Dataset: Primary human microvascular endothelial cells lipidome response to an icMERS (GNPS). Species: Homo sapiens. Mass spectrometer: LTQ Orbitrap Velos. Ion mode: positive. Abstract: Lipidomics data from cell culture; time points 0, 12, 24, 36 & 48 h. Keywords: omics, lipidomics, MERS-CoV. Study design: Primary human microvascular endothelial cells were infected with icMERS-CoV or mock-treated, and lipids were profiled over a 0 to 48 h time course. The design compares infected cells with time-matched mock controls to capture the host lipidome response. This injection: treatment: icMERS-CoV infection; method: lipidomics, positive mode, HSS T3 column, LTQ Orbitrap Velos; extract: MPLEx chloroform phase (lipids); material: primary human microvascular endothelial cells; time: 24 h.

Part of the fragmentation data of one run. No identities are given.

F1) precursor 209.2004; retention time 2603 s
149.0340 / 97%, 167.0442 / 59%, 181.1366 / 5%, 191.0376 / 100%

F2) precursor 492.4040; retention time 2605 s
437.2869 / 9%, 447.3911 / 15%, 448.3113 / 100%, 475.4269 / 31%

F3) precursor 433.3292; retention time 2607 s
85.1187 / 43%, 99.1034 / 20%, 127.1018 / 69%, 141.1172 / 80%, 149.0030 / 41%
195.0727 / 4%, 275.1310 / 82%, 287.8307 / 4%, 289.1067 / 100%, 293.1913 / 31%
307.2318 / 33%, 321.2127 / 3%, 415.3687 / 19%

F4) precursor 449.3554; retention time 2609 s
83.0981 / 4%, 99.1047 / 8%, 111.1073 / 3%, 123.1144 / 12%, 141.0839 / 34%
142.1322 / 29%, 143.1422 / 7%, 149.0432 / 5%, 151.1094 / 10%, 165.1300 / 9%
169.1206 / 3%, 179.1468 / 3%, 193.2328 / 6%, 289.1699 / 8%, 290.2047 / 25%
291.1613 / 25%, 305.2999 / 4%, 307.2558 / 13%, 308.1619 / 40%, 309.2021 / 52%
323.3459 / 3%, 389.2976 / 5%, 391.3358 / 13%, 393.3063 / 8%, 405.4813 / 3%
407.3823 / 4%, 413.3521 / 9%, 431.3948 / 100%

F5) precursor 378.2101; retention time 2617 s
123.1165 / 100%, 131.0703 / 74%, 151.1505 / 79%, 273.1305 / 79%, 291.3632 / 96%
304.2162 / 86%, 349.2081 / 73%, 376.2291 / 85%

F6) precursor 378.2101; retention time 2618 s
95.1038 / 50%, 97.1199 / 40%, 99.1319 / 26%, 101.0398 / 49%, 109.1310 / 38%
110.1490 / 25%, 111.1404 / 17%, 115.1501 / 22%, 123.1512 / 28%, 141.1673 / 19%
149.0782 / 14%, 164.9927 / 19%, 171.0999 / 25%, 192.1565 / 48%, 231.2161 / 18%
240.2688 / 14%, 248.0928 / 48%, 252.2558 / 23%, 276.2617 / 36%, 290.7862 / 21%
294.3126 / 23%, 301.2997 / 20%, 311.3661 / 17%, 320.3773 / 23%, 322.3667 / 15%
331.7560 / 17%, 343.0856 / 29%, 361.3050 / 100%

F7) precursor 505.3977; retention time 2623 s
209.0777 / 3%, 265.2377 / 3%, 295.2777 / 4%, 333.3229 / 5%, 407.3562 / 9%
417.4402 / 5%, 431.4749 / 5%, 445.5162 / 10%, 447.4980 / 5%, 449.4027 / 30%
460.4609 / 3%, 469.5603 / 15%, 487.4384 / 100%, 488.2982 / 7%

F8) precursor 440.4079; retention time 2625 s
283.2509 / 15%, 300.2896 / 18%, 340.3392 / 100%, 341.4114 / 4%, 384.3459 / 9%
422.4159 / 5%, 423.4289 / 9%, 440.4128 / 89%

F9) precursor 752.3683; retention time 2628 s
184.1003 / 100%, 364.3847 / 19%, 392.3931 / 16%, 411.7855 / 5%, 497.4177 / 16%
498.3309 / 11%, 501.4357 / 10%, 536.5493 / 5%, 611.5848 / 16%, 612.7503 / 6%
615.3377 / 8%, 620.4472 / 6%, 628.4705 / 8%, 649.6942 / 4%, 650.5198 / 5%
651.4418 / 5%, 654.9253 / 4%, 660.6107 / 4%, 661.4894 / 8%, 671.7314 / 5%
681.8459 / 15%, 689.6322 / 18%, 693.4153 / 8%, 694.6651 / 12%, 717.6680 / 7%
734.0482 / 12%, 734.6894 / 31%, 735.6367 / 10%

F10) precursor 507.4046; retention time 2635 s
151.1976 / 3%, 447.4957 / 3%, 451.3538 / 5%, 461.4716 / 4%, 471.5726 / 13%
489.4821 / 100%, 490.4652 / 3%

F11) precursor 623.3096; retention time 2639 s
267.2884 / 21%, 321.9668 / 13%, 511.2650 / 9%, 567.3354 / 100%, 604.4055 / 4%
606.1464 / 49%

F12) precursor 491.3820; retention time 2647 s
123.1291 / 8%, 151.1358 / 4%, 165.1419 / 5%, 417.4240 / 5%, 431.4218 / 11%
433.4815 / 4%, 435.2140 / 6%, 445.3764 / 5%, 446.4052 / 9%, 455.5265 / 9%
456.3329 / 4%, 463.5197 / 4%, 473.4366 / 100%, 474.4416 / 8%

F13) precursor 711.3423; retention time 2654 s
95.0849 / 6%, 97.1002 / 4%, 109.1007 / 5%, 124.9994 / 4%, 184.0728 / 100%
185.0764 / 12%, 215.2337 / 3%, 227.1987 / 5%, 237.1445 / 3%, 309.2763 / 9%
309.3162 / 4%, 314.3417 / 4%, 319.3011 / 5%, 398.9354 / 3%

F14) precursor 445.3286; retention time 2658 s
132.1379 / 100%, 149.0228 / 13%, 314.3406 / 39%, 389.2231 / 13%, 427.3553 / 22%

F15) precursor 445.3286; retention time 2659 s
109.0763 / 4%, 125.1189 / 3%, 132.1547 / 71%, 139.1257 / 48%, 141.1195 / 30%
149.1098 / 6%, 189.2170 / 8%, 221.2458 / 4%, 286.3258 / 4%, 287.1299 / 32%
289.1458 / 51%, 305.2801 / 6%, 307.2230 / 46%, 333.3933 / 4%, 361.3255 / 3%
385.3409 / 5%, 387.3011 / 3%, 389.3054 / 30%, 427.3811 / 100%, 428.4707 / 10%
429.1703 / 23%

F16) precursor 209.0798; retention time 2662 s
139.1480 / 4%, 149.1124 / 76%, 167.0712 / 46%, 191.0843 / 100%

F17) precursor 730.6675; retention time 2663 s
101.9081 / 4%, 133.8462 / 6%, 150.8253 / 5%, 168.7938 / 5%, 171.0911 / 5%
184.0727 / 100%, 185.0759 / 12%, 253.9448 / 5%, 257.2169 / 5%, 264.8240 / 4%
280.2848 / 5%, 284.3308 / 9%, 302.7229 / 4%, 330.1068 / 5%, 464.7782 / 5%
517.6132 / 5%

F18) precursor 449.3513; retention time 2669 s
85.0936 / 46%, 99.1182 / 28%, 100.0699 / 15%, 109.1179 / 5%, 123.0479 / 12%
137.1541 / 4%, 141.0733 / 100%, 142.1090 / 79%, 143.1249 / 20%, 149.0298 / 7%
150.0354 / 3%, 151.1443 / 7%, 167.0042 / 4%, 191.1772 / 3%, 289.2800 / 28%
290.1898 / 71%, 291.1640 / 72%, 307.2860 / 18%, 308.2018 / 51%, 309.1663 / 66%
393.3660 / 5%, 413.3677 / 9%, 431.4323 / 64%

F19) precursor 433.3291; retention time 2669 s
85.0975 / 42%, 99.0806 / 17%, 127.0856 / 60%, 141.1115 / 72%, 149.0073 / 30%
195.0920 / 10%, 275.0869 / 100%, 289.0960 / 99%, 293.1347 / 22%, 307.1543 / 21%
415.3426 / 15%

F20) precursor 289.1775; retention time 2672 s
106.0855 / 100%, 119.8412 / 45%, 145.9517 / 47%, 213.0672 / 66%, 220.8371 / 43%
224.7635 / 35%, 228.2016 / 47%, 239.1033 / 40%, 280.8451 / 31%, 289.1769 / 94%

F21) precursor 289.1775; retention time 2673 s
99.0771 / 24%, 106.0880 / 53%, 107.1421 / 50%, 109.0486 / 13%, 111.0475 / 11%
113.1109 / 16%, 135.1667 / 29%, 137.1638 / 15%, 140.0652 / 13%, 177.1408 / 39%
179.1191 / 41%, 191.2072 / 49%, 195.9742 / 20%, 197.2011 / 39%, 203.1605 / 13%
214.9278 / 14%, 219.2590 / 37%, 227.1780 / 18%, 228.2859 / 64%, 229.2661 / 57%
231.2268 / 22%, 233.1800 / 34%, 247.2943 / 20%, 253.2586 / 17%, 261.2599 / 22%
271.1190 / 100%, 272.2445 / 38%, 273.1267 / 43%

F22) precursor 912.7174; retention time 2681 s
171.1371 / 16%, 283.0179 / 100%, 284.0210 / 17%, 285.0229 / 6%, 311.2928 / 23%
630.5515 / 16%, 652.5318 / 19%

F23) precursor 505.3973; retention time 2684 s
124.1286 / 3%, 137.0918 / 5%, 139.1518 / 4%, 239.2373 / 4%, 279.2554 / 5%
283.1756 / 3%, 363.3543 / 6%, 383.4171 / 4%, 391.2708 / 5%, 405.4962 / 4%
417.2586 / 7%, 444.3240 / 4%, 447.7857 / 8%, 449.3686 / 22%, 459.4896 / 7%
469.5031 / 9%, 487.4650 / 100%, 488.4879 / 11%

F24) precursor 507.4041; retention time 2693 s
419.4414 / 3%, 447.3355 / 4%, 448.4508 / 5%, 451.3008 / 9%, 461.5334 / 6%
471.4622 / 10%, 489.4816 / 100%, 490.3561 / 8%

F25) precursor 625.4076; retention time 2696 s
201.0858 / 5%, 251.1014 / 11%, 339.3593 / 10%, 341.1301 / 8%, 411.3585 / 8%
503.5246 / 6%, 515.3907 / 29%, 517.4088 / 34%, 533.3937 / 47%, 568.4356 / 3%
569.3955 / 14%, 607.4590 / 100%

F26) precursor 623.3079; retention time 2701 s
267.2259 / 15%, 322.0374 / 10%, 511.2915 / 8%, 567.3283 / 100%, 606.1378 / 38%

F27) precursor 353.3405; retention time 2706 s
95.0986 / 3%, 109.1182 / 4%, 149.1696 / 6%, 151.1622 / 6%, 207.1624 / 3%
227.1279 / 6%, 267.3124 / 10%, 269.1730 / 5%, 279.2925 / 5%, 285.2989 / 100%
293.3263 / 4%, 297.2021 / 10%, 311.3864 / 9%, 317.3428 / 18%, 335.3519 / 81%
336.3982 / 11%

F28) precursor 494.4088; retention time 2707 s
97.0639 / 18%, 99.9028 / 14%, 109.1003 / 21%, 123.1170 / 30%, 139.0364 / 15%
146.0734 / 17%, 154.9728 / 16%, 195.2506 / 15%, 243.9185 / 15%, 253.7808 / 17%
277.2173 / 27%, 295.2250 / 24%, 306.3324 / 16%, 342.3298 / 16%, 428.0136 / 17%
438.2253 / 28%, 439.2015 / 100%, 476.2176 / 17%, 476.4463 / 51%, 494.4129 / 55%

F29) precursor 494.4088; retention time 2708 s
439.1729 / 10%, 448.3097 / 17%, 449.3565 / 100%, 476.4448 / 21%, 477.4296 / 7%

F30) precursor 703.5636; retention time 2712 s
184.0570 / 100%, 185.0400 / 23%, 186.0400 / 11%, 685.5833 / 19%, 686.6419 / 3%

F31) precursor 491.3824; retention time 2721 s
123.0830 / 8%, 137.1699 / 4%, 165.2064 / 3%, 179.1269 / 3%, 349.4010 / 4%
433.5048 / 7%, 435.4195 / 5%, 445.4966 / 5%, 446.4236 / 3%, 455.5194 / 9%
473.4569 / 100%, 474.4749 / 5%

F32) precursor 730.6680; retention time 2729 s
184.0727 / 100%, 185.0758 / 19%, 186.0782 / 5%, 284.3302 / 8%, 656.0143 / 3%

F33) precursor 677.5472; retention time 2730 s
184.0729 / 100%, 185.0764 / 29%, 186.0771 / 13%

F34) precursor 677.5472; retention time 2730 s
184.0337 / 100%, 184.9989 / 29%, 186.0521 / 13%, 555.3344 / 8%, 621.4589 / 4%
659.5397 / 16%

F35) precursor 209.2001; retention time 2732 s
139.1820 / 6%, 149.0489 / 100%, 167.0693 / 52%, 191.0645 / 95%

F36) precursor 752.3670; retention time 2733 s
184.0706 / 100%, 284.2964 / 11%, 363.3783 / 9%, 364.3313 / 9%, 365.3987 / 10%
375.4070 / 10%, 389.3781 / 14%, 392.3946 / 56%, 480.4235 / 8%, 483.3615 / 8%
605.7897 / 8%, 611.6259 / 40%, 626.6268 / 13%, 651.3245 / 17%, 654.4766 / 9%
665.5111 / 10%, 671.7831 / 9%, 674.6729 / 10%, 689.8599 / 21%, 692.7130 / 25%
693.5674 / 15%, 694.6350 / 11%, 698.5027 / 11%, 707.3282 / 32%, 711.2445 / 11%
717.8296 / 13%, 734.7109 / 61%, 735.6753 / 33%

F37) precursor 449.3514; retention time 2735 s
85.1172 / 40%, 99.0824 / 33%, 100.0983 / 18%, 123.0544 / 7%, 141.0950 / 98%
142.1514 / 85%, 143.1346 / 19%, 149.0265 / 4%, 150.0415 / 3%, 151.1051 / 6%
165.1718 / 3%, 289.2569 / 45%, 290.1721 / 100%, 291.1142 / 100%, 307.1977 / 10%
308.1809 / 25%, 309.1666 / 27%, 391.3171 / 9%, 413.3456 / 4%, 431.4049 / 42%

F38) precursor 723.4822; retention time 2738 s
146.9812 / 13%, 184.0728 / 7%, 500.4797 / 4%, 540.4728 / 100%, 664.4642 / 28%

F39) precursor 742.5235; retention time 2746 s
184.1944 / 11%, 227.2402 / 31%, 228.2332 / 6%, 255.2343 / 24%, 283.3472 / 30%
284.3456 / 28%, 311.3700 / 46%, 312.3456 / 4%, 340.3721 / 6%, 568.5738 / 5%
590.9873 / 4%, 601.6025 / 24%, 618.4979 / 4%, 629.5897 / 3%, 679.6430 / 5%
683.4977 / 24%, 684.5655 / 12%, 686.6124 / 5%, 693.6340 / 3%, 696.9128 / 4%
697.6844 / 7%, 707.6443 / 4%, 710.9410 / 4%, 712.7107 / 13%, 724.8008 / 33%
725.7606 / 45%, 734.0574 / 100%, 734.6678 / 25%

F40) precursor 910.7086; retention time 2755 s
265.0054 / 5%, 283.0179 / 100%, 284.0214 / 11%, 341.3045 / 4%, 342.3062 / 3%
628.5372 / 10%, 650.5169 / 11%, 651.5242 / 3%

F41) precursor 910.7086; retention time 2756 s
283.0229 / 40%, 284.1274 / 6%, 605.6353 / 5%, 628.6541 / 9%, 629.6611 / 9%
649.6139 / 19%, 650.6843 / 100%, 651.5981 / 66%, 892.7654 / 3%, 893.7274 / 4%

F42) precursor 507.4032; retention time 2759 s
183.1359 / 3%, 193.1345 / 4%, 328.3998 / 5%, 447.4512 / 5%, 451.3090 / 9%
461.3813 / 11%, 471.5184 / 13%, 489.4214 / 100%, 490.4935 / 6%, 507.4053 / 27%

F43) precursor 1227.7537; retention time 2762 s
297.2971 / 19%, 309.3616 / 31%, 482.4179 / 30%, 509.3066 / 14%, 520.5817 / 14%
536.4984 / 45%, 590.9288 / 13%, 623.4207 / 41%, 701.7479 / 19%, 804.6782 / 15%
805.5909 / 14%, 829.8448 / 13%, 844.7703 / 13%, 850.9290 / 17%, 865.6164 / 40%
906.2122 / 37%, 947.8223 / 42%, 979.8123 / 20%, 1006.8002 / 91%, 1024.7695 / 72%
1047.8499 / 33%, 1065.8110 / 53%, 1083.2213 / 60%, 1098.2101 / 28%, 1151.5363 / 14%
1153.8467 / 18%, 1170.6261 / 24%, 1209.9176 / 100%

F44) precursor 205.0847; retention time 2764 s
101.9151 / 41%, 121.1005 / 67%, 137.8350 / 48%, 145.8633 / 42%, 149.1320 / 67%
163.1113 / 83%, 205.0868 / 100%

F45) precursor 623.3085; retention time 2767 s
249.2915 / 3%, 267.3086 / 54%, 322.0896 / 34%, 511.2992 / 4%, 563.5508 / 4%
565.4995 / 3%, 567.3967 / 39%, 578.6469 / 4%, 604.7335 / 10%, 605.6600 / 28%
606.3287 / 100%

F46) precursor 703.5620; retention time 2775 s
184.0676 / 100%, 185.0253 / 31%, 186.0443 / 11%, 685.6040 / 18%

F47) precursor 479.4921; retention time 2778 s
140.0693 / 100%, 141.1497 / 6%, 270.3403 / 3%, 405.4419 / 13%, 423.2355 / 21%
433.4492 / 38%, 434.3095 / 21%, 438.1906 / 3%, 443.4169 / 6%, 460.7247 / 5%
461.5116 / 54%, 462.3961 / 40%

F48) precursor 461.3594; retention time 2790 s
83.0750 / 12%, 121.0472 / 12%, 123.1045 / 5%, 141.1514 / 43%, 149.0003 / 13%
167.0603 / 19%, 191.1062 / 21%, 209.0685 / 21%, 219.2448 / 4%, 289.1172 / 49%
303.1783 / 31%, 307.1700 / 100%, 308.1993 / 3%, 321.1618 / 64%, 335.3813 / 3%
387.4036 / 4%, 401.3492 / 4%, 403.4052 / 4%, 405.3375 / 12%, 425.3929 / 3%
443.4066 / 53%, 444.3173 / 11%

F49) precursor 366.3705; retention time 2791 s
95.0848 / 13%, 97.1006 / 20%, 100.0751 / 7%, 107.0849 / 5%, 109.1006 / 11%
111.0799 / 6%, 111.1163 / 14%, 114.0907 / 11%, 121.1006 / 8%, 123.1164 / 7%
125.0956 / 6%, 125.1320 / 4%, 128.1065 / 9%, 135.1164 / 13%, 139.1112 / 6%
142.1221 / 6%, 149.1319 / 11%, 153.1268 / 4%, 156.1377 / 6%, 163.1475 / 8%
170.1533 / 5%, 177.1633 / 5%, 184.1688 / 4%, 226.2162 / 4%, 324.3608 / 4%
331.3347 / 20%, 349.3450 / 15%, 366.3744 / 100%

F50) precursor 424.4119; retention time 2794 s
125.1508 / 7%, 154.1874 / 13%, 165.1722 / 3%, 186.1505 / 2%, 253.2576 / 6%
282.3170 / 3%, 284.2377 / 2%, 310.3080 / 2%, 313.1533 / 4%, 326.2780 / 30%
350.2837 / 3%, 364.3948 / 7%, 365.4140 / 4%, 368.0680 / 9%, 369.0951 / 18%
378.4108 / 5%, 379.3241 / 6%, 380.4065 / 4%, 382.4351 / 7%, 388.3818 / 7%
389.3978 / 8%, 392.4182 / 4%, 394.4643 / 3%, 396.4541 / 10%, 406.3547 / 74%
407.3849 / 51%, 424.4098 / 100%

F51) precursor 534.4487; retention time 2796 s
137.1514 / 3%, 177.0483 / 4%, 199.2126 / 5%, 255.2252 / 5%, 404.2469 / 3%
421.3689 / 4%, 423.2934 / 4%, 447.4423 / 5%, 474.4765 / 6%, 476.5565 / 6%
478.4699 / 8%, 479.4520 / 13%, 488.3998 / 3%, 489.4196 / 4%, 490.4891 / 4%
498.7824 / 5%, 504.7585 / 3%, 506.7329 / 5%, 516.5392 / 100%, 517.5778 / 28%
